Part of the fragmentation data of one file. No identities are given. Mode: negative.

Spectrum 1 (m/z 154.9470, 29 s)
x <- c(59.0138, 154.9448)
i <- c(999, 195)

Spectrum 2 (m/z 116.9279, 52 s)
x <- c(59.0142, 99.9245)
i <- c(999, 523)

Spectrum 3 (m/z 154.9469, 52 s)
x <- c(96.9594, 79.9558, 94.9241, 61.9883, 92.9278, 59.0133, 95.9766)
i <- c(999, 243, 163, 157, 136, 133, 119)

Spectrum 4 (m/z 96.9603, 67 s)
x <- c(79.9570, 96.9595, 81.9523)
i <- c(999, 699, 37)

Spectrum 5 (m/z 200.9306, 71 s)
x <- c(59.0138, 90.3359)
i <- c(999, 238)

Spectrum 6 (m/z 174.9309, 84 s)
x <- c(59.0138, 154.9463)
i <- c(999, 724)

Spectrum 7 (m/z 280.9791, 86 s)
x <- c(59.0140, 159.0139, 201.0274, 60.0157)
i <- c(999, 341, 233, 126)

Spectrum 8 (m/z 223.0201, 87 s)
x <- c(59.0135, 141.0164, 60.0172)
i <- c(999, 100, 45)

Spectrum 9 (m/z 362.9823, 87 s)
x <- c(141.0159, 59.0157)
i <- c(999, 866)

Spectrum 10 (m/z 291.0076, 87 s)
x <- c(59.0134, 127.0006, 141.0164, 44.9988)
i <- c(999, 247, 217, 182)

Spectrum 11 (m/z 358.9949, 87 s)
x <- c(59.0135, 217.0043, 174.9931, 201.0245, 192.9552, 141.0147, 203.0267, 159.0140)
i <- c(999, 607, 370, 283, 237, 141, 123, 119)

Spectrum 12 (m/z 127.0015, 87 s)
x <- c(59.0137, 44.9982, 60.0175, 79.9576)
i <- c(999, 269, 100, 68)

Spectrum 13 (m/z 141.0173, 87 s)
x <- c(59.0135)
i <- c(999)

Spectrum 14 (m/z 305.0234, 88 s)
x <- c(59.0137, 141.0164, 60.0175)
i <- c(999, 313, 26)

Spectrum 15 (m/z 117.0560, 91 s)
x <- c(59.0133, 73.0290)
i <- c(999, 864)

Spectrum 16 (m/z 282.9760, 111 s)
x <- c(59.0137, 201.0249, 159.0141, 202.0269, 157.0353, 174.9926, 160.9820, 203.0240, 160.0146, 202.9876, 60.0170, 161.0129)
i <- c(999, 387, 161, 91, 52, 40, 37, 37, 36, 30, 28, 24)

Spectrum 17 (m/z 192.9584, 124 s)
x <- c(59.0144, 150.9455)
i <- c(999, 902)

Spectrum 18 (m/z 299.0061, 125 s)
x <- c(59.0133, 217.0033, 174.9922, 218.0040, 60.0176, 154.9363, 218.9807, 176.9669, 132.9811)
i <- c(999, 523, 512, 74, 72, 69, 63, 42, 41)

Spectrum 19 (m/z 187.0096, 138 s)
x <- c(59.0135, 159.0141, 61.0170, 160.0173)
i <- c(999, 300, 91, 70)

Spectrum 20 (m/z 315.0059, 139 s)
x <- c(144.9982, 159.0145, 172.9931, 59.0136, 197.0031, 187.0109, 59.0223, 174.9943, 145.9986, 129.0029, 44.9988, 133.0394, 117.0037, 146.9949, 216.9995, 255.2306, 143.0228, 117.0442)
i <- c(999, 541, 284, 268, 232, 157, 141, 141, 135, 127, 116, 110, 99, 94, 94, 88, 86, 75)

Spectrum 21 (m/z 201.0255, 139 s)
x <- c(59.0136, 159.0149, 60.0175)
i <- c(999, 25, 22)

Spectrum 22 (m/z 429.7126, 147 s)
x <- c(276.9590, 197.0021, 337.0970, 202.9882, 278.9561, 387.0562, 172.0063, 203.0228, 339.0543, 117.0456, 198.0040, 277.9619, 376.4148, 419.0108, 370.4024, 376.4008, 221.9959, 251.9617)
i <- c(999, 756, 238, 138, 125, 111, 110, 83, 83, 78, 75, 74, 65, 63, 62, 61, 60, 60)

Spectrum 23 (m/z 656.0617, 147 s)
x <- c(276.9590, 197.0021, 277.9602, 419.0125, 278.9553, 251.9632, 337.0967, 172.0079, 198.0065, 201.0251, 417.0535, 398.0462, 636.0659, 233.9522, 581.0875)
i <- c(999, 275, 118, 108, 92, 79, 72, 62, 43, 33, 31, 24, 24, 23, 20)

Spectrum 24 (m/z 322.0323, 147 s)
x <- c(197.0024, 276.9577, 79.9568, 117.0445, 172.0075, 196.9780, 137.9765, 198.0050, 66.0081, 231.0526, 195.9800, 59.0115, 133.0397, 178.9801, 199.0019, 129.0452, 176.9806, 282.0566)
i <- c(999, 453, 288, 203, 190, 165, 138, 135, 125, 125, 120, 118, 113, 113, 110, 105, 95, 93)

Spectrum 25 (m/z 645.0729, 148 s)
x <- c(276.9584, 197.0025, 419.0096, 278.9530, 277.9621, 201.0242, 217.0030, 251.9636, 337.0948, 198.0023, 172.0074, 339.0542, 420.0004, 387.0545, 277.9415, 420.0179, 636.0651, 417.0541)
i <- c(999, 269, 138, 90, 86, 67, 54, 47, 47, 42, 37, 37, 37, 36, 35, 35, 35, 33)

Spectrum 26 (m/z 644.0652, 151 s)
x <- c(217.0025, 276.9596, 201.0231, 202.9876, 197.0031, 374.9957, 202.0278, 174.9924, 198.0036, 360.0133, 187.0064, 359.0101, 59.0131, 277.9511)
i <- c(999, 723, 496, 360, 265, 155, 140, 136, 136, 129, 125, 125, 121, 98)

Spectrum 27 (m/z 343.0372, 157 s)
x <- c(59.0137, 201.0248, 159.0147, 202.0250, 174.9921, 157.0339, 203.0229, 160.0163, 202.9857, 178.9773, 61.9882, 160.9781, 60.0150, 159.0317, 176.9818, 187.0084, 281.0984)
i <- c(999, 806, 257, 166, 98, 93, 90, 86, 74, 67, 63, 57, 47, 47, 45, 39, 38)

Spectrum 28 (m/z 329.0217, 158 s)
x <- c(159.0146, 187.0091, 59.0134, 160.0148, 143.0195, 188.0096, 161.0096, 188.9745, 201.0229, 144.9986, 202.0247, 196.9994, 160.9799, 44.9982, 147.0010, 276.9613)
i <- c(999, 571, 533, 199, 163, 129, 98, 94, 89, 87, 81, 72, 63, 50, 45, 45)

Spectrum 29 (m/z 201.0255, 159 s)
x <- c(59.0135, 60.0174)
i <- c(999, 34)

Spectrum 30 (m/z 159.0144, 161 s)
x <- c(59.0132, 79.9565)
i <- c(999, 336)

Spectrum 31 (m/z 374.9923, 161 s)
x <- c(217.0029, 174.9937, 59.0134, 218.9869)
i <- c(999, 818, 779, 220)

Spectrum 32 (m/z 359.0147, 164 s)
x <- c(59.0134, 174.9915, 217.0014, 201.0250, 61.9884, 218.9814, 79.9555, 295.9589, 159.0122, 204.9781, 218.0072, 132.9826)
i <- c(999, 781, 683, 379, 257, 176, 107, 104, 95, 95, 89, 86)

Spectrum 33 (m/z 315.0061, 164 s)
x <- c(144.9979, 197.0021, 159.0152, 59.0141, 172.9921, 187.0076, 117.0445, 146.0007, 160.0175, 117.0018, 129.0027, 146.9992, 198.9954, 276.9617, 174.9940, 143.0196, 198.0042, 255.2279)
i <- c(999, 479, 410, 338, 269, 221, 212, 168, 159, 132, 126, 108, 108, 108, 87, 81, 78, 78)

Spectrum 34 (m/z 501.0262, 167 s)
x <- c(217.0022, 174.9895, 201.0254, 59.0135, 202.9883, 218.0069, 202.0309, 159.0131)
i <- c(999, 335, 309, 231, 172, 122, 76, 74)

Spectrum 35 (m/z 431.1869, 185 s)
x <- c(174.9910, 197.0023, 276.9551)
i <- c(999, 895, 562)

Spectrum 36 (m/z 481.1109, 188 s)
x <- c(117.0448, 201.0234, 59.0132, 161.0345)
i <- c(999, 227, 196, 178)

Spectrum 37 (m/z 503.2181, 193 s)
x <- c(217.0025, 143.0571, 174.9926, 59.0135, 202.9844, 201.0261, 218.0061, 227.0905)
i <- c(999, 506, 493, 487, 474, 454, 292, 175)

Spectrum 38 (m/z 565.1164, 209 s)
x <- c(337.0972, 197.0017, 419.0099, 117.0430, 338.0982, 565.1127, 319.0790, 221.9970, 347.0754, 201.0254, 339.0530, 485.1569, 215.0879, 387.0543, 287.1178, 516.1423, 210.0080, 486.1608)
i <- c(999, 796, 239, 183, 177, 157, 144, 131, 131, 124, 121, 115, 111, 111, 108, 102, 95, 92)

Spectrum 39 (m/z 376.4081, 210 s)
x <- c(217.0043, 197.0042, 174.9940, 59.0126, 163.0869, 337.0983, 163.0778, 66.0087, 339.0422)
i <- c(999, 583, 314, 295, 192, 186, 173, 166, 166)

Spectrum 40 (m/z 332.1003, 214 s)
x <- c(117.0454, 59.0135, 159.0132, 162.0285, 161.0361, 118.0492, 187.0111, 174.9934, 146.0013, 144.9971, 161.0135)
i <- c(999, 836, 532, 413, 402, 358, 358, 337, 315, 282, 282)

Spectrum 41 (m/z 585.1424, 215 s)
x <- c(276.9590, 197.0021, 337.0981, 217.0028, 277.9630, 338.1021, 59.0138, 172.0072, 221.9945, 339.0496, 278.9552)
i <- c(999, 939, 301, 176, 128, 125, 118, 103, 103, 88, 82)

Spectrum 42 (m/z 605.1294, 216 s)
x <- c(276.9601, 197.0038, 337.0964, 159.0146, 143.0556, 184.0787, 419.0023)
i <- c(999, 848, 484, 414, 353, 333, 272)

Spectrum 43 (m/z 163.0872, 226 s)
x <- c(132.0313, 148.0621)
i <- c(999, 848)

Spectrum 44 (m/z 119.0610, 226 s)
x <- c(59.0129, 59.0217)
i <- c(999, 647)

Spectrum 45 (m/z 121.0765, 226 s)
x <- c(59.0142)
i <- c(999)

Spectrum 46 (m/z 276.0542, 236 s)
x <- c(197.0023, 117.0455, 184.0190, 132.0342, 79.9572, 172.0089, 221.9974, 195.9978, 133.0307, 66.0086, 167.0157, 198.0035, 199.0222, 199.0781, 123.0459, 184.0017, 59.0135, 187.0780)
i <- c(999, 279, 251, 233, 227, 156, 141, 132, 110, 104, 98, 98, 98, 89, 83, 83, 80, 80)

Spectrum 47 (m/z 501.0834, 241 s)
x <- c(197.0033, 224.9968, 413.1024, 217.0019, 117.0455, 59.0147, 198.0057, 199.9991, 201.0235, 249.9959, 211.0173, 255.0340, 161.0330, 80.9638, 137.0569, 137.0961, 385.1117, 151.0409)
i <- c(999, 372, 297, 256, 239, 133, 133, 133, 133, 126, 116, 112, 109, 106, 99, 99, 95, 89)

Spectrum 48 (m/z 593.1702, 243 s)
x <- c(276.9590, 197.0022, 593.1751, 514.2111, 513.2076, 72.9912, 460.0600, 213.9625, 495.1853, 495.2126, 136.0759, 251.9659, 215.0392)
i <- c(999, 621, 459, 444, 385, 318, 259, 244, 237, 229, 215, 207, 192)

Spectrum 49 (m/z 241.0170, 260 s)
x <- c(161.0602, 162.0636, 183.0123, 196.9911, 159.0455, 212.0181, 133.0653, 59.0142, 165.0536, 199.0719, 163.0403)
i <- c(999, 250, 186, 117, 97, 76, 75, 65, 54, 52, 48)

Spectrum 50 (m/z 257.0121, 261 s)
x <- c(177.0556, 179.0347, 135.0445, 133.0668, 178.0594, 175.0387, 179.0683, 162.0307, 59.0142, 176.0459, 107.0500, 149.0636)
i <- c(999, 365, 171, 108, 92, 76, 39, 37, 36, 29, 26, 23)

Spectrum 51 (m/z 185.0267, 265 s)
x <- c(66.0094, 59.0141, 67.0128, 159.0132, 142.0413, 79.9564)
i <- c(999, 151, 50, 32, 26, 24)

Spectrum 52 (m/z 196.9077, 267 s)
x <- c(196.9089, 59.0143, 79.9563)
i <- c(999, 759, 354)

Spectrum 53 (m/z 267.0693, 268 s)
x <- c(267.0677, 209.0271, 174.0335, 59.0133, 189.0546, 170.0017, 187.0397, 196.0198, 187.0790, 210.0345, 195.0094, 203.1052, 79.9565, 197.0280, 86.0230, 135.0455, 157.0623, 188.0796)
i <- c(999, 313, 236, 208, 208, 176, 158, 151, 148, 148, 141, 134, 123, 116, 109, 109, 102, 102)

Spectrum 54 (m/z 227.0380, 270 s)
x <- c(163.0764, 227.0384, 164.0343, 155.9888, 58.0280, 177.0417, 79.9582, 158.9769, 63.9624)
i <- c(999, 896, 548, 289, 281, 281, 266, 215, 192)

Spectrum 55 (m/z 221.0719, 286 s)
x <- c(221.0714, 59.0138, 175.0741, 177.0510, 133.0295, 177.0912, 133.0646, 135.0460, 131.0385)
i <- c(999, 422, 318, 311, 259, 252, 215, 200, 192)

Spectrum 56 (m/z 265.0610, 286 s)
x <- c(221.0717, 222.0740, 223.0762, 203.0721, 185.0638, 187.0782, 161.0603, 59.0142, 184.0748, 79.9592, 71.0134, 221.1257)
i <- c(999, 202, 45, 43, 35, 30, 28, 24, 23, 22, 21, 21)

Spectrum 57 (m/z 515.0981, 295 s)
x <- c(197.0026, 513.2140, 224.9980, 471.1064, 515.0941, 409.1268, 117.0461, 148.0475, 301.0204, 281.0823, 198.0054, 200.0013, 370.0084, 199.0415, 410.1303, 311.0920, 173.0612, 221.0697)
i <- c(999, 919, 769, 544, 455, 324, 295, 291, 258, 216, 188, 188, 188, 169, 164, 155, 150, 136)

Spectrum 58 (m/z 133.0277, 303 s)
x <- c(57.9766)
i <- c(999)

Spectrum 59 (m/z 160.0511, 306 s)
x <- c(117.0460, 59.0144, 160.0515)
i <- c(999, 537, 537)

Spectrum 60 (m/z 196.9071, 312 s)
x <- c(183.0110, 79.9563, 119.0479, 59.0137, 196.9086)
i <- c(999, 397, 301, 242, 191)

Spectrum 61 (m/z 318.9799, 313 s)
x <- c(255.0606, 59.0137, 79.9576, 237.0804, 151.0409, 238.0529, 107.0493, 73.0301, 191.0715, 69.0351, 239.0409, 239.0643, 61.9884, 247.1361, 259.1532, 317.1018, 317.1378, 118.0392)
i <- c(999, 819, 418, 393, 344, 303, 295, 278, 278, 262, 237, 237, 229, 229, 229, 229, 229, 221)

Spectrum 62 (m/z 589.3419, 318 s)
x <- c(59.0137, 61.9875, 281.0842, 241.0557, 185.0810, 269.0825, 137.0588, 247.0951, 60.0172, 217.0175, 185.0598, 131.0718, 273.0911, 243.0394, 311.0921, 73.0303, 201.1288, 267.0969)
i <- c(999, 334, 59, 57, 49, 49, 43, 43, 42, 42, 41, 38, 38, 34, 34, 32, 32, 32)

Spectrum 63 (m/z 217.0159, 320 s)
x <- c(137.0605, 59.0135, 79.9571, 135.0924, 138.0638, 174.9922, 136.0538, 132.9810, 122.0368, 179.0827, 217.0149, 177.1037, 175.9962, 159.0433)
i <- c(999, 655, 165, 152, 142, 127, 71, 59, 41, 36, 34, 33, 31, 21)

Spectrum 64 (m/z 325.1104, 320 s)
x <- c(325.1099, 59.0139, 183.0126, 79.9566, 323.0947, 247.0977, 209.0261, 80.9640, 243.1034, 245.0826, 243.0655, 237.0567, 214.9852, 184.0155, 245.1167, 186.0688, 197.0292, 216.0088)
i <- c(999, 309, 254, 211, 133, 109, 100, 98, 85, 77, 65, 64, 57, 53, 53, 52, 49, 49)

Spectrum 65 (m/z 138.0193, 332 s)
x <- c(138.0192, 108.0223)
i <- c(999, 714)

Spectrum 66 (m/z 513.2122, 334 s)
x <- c(513.2123, 409.1277, 197.0025, 511.1953, 495.2047, 117.0448, 221.9955, 469.1855, 455.1791, 301.1782, 410.1293, 198.0058, 365.0964, 172.0092, 283.1666, 355.1070, 345.2016, 456.1754)
i <- c(999, 179, 156, 74, 48, 46, 41, 36, 31, 23, 22, 19, 19, 18, 17, 17, 17, 17)

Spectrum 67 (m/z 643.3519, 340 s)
x <- c(59.0133, 61.9879, 71.0130, 243.1221, 295.1048, 73.0281, 131.0709, 185.0812, 267.0712, 325.1158, 307.0273, 167.0710, 313.1120, 339.1243, 189.0906, 283.0644, 125.0213, 349.1695)
i <- c(999, 236, 75, 70, 70, 51, 50, 46, 45, 43, 36, 35, 31, 31, 30, 28, 28, 28)

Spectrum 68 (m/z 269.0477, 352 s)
x <- c(191.0703, 189.0916, 183.0116, 225.9933, 224.9845, 189.0557, 59.0136, 190.0939, 147.0813, 162.0307, 269.0495, 192.0777, 79.9560, 174.0689, 187.0764, 161.0232, 188.0710, 174.0301)
i <- c(999, 768, 475, 387, 195, 194, 119, 116, 114, 89, 88, 86, 78, 65, 65, 56, 53, 51)

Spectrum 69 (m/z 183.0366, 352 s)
x <- c(115.0299, 143.0250, 183.0356, 163.0300, 132.0337, 68.9977, 116.0307, 59.0127, 135.0384, 164.0356)
i <- c(999, 310, 257, 212, 156, 67, 53, 48, 47, 42)

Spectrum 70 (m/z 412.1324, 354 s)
x <- c(364.1650, 75.0090, 59.0141, 61.9880, 369.1797, 412.1329, 68.0494, 137.0619, 219.0907, 132.0553, 79.9582, 332.1836, 161.0602, 183.0121, 193.0828, 197.0276, 262.1316, 331.1480)
i <- c(999, 646, 522, 366, 300, 300, 274, 274, 261, 255, 215, 215, 189, 183, 183, 176, 176, 170)

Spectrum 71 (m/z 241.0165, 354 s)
x <- c(177.0923, 79.9572, 161.0610, 155.9882, 59.0131, 178.0940, 159.0451, 195.0423, 158.9754, 143.0500, 162.0548, 171.9835, 167.0550, 201.9912, 156.9888, 157.0673, 146.0365, 137.0594)
i <- c(999, 406, 293, 255, 225, 214, 210, 207, 161, 158, 139, 139, 135, 131, 109, 109, 105, 98)

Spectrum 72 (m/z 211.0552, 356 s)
x <- c(94.9356, 136.0535, 169.0094, 137.0585, 183.0161, 79.9585, 164.1129, 78.9594)
i <- c(999, 469, 460, 451, 265, 248, 248, 239)

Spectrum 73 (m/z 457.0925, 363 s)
x <- c(197.0023, 413.1017, 224.9982, 117.0454, 385.1136, 221.9978, 198.0080, 457.0883, 414.1048, 370.0137, 61.9876, 199.9991, 186.0288, 194.0583, 301.0255, 79.9560, 225.9990, 161.0340)
i <- c(999, 480, 287, 220, 192, 155, 153, 146, 127, 121, 111, 107, 93, 93, 93, 81, 81, 79)

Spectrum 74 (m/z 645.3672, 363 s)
x <- c(59.0136, 61.9881, 167.0726, 73.0295, 85.0274, 295.0993, 101.0608, 185.0833, 313.1148, 137.0228, 263.1277, 327.1251, 243.1231, 60.0183, 175.0785, 63.9624, 79.9563, 127.0390)
i <- c(999, 378, 66, 50, 45, 43, 40, 38, 30, 29, 29, 29, 28, 27, 27, 25, 25, 25)
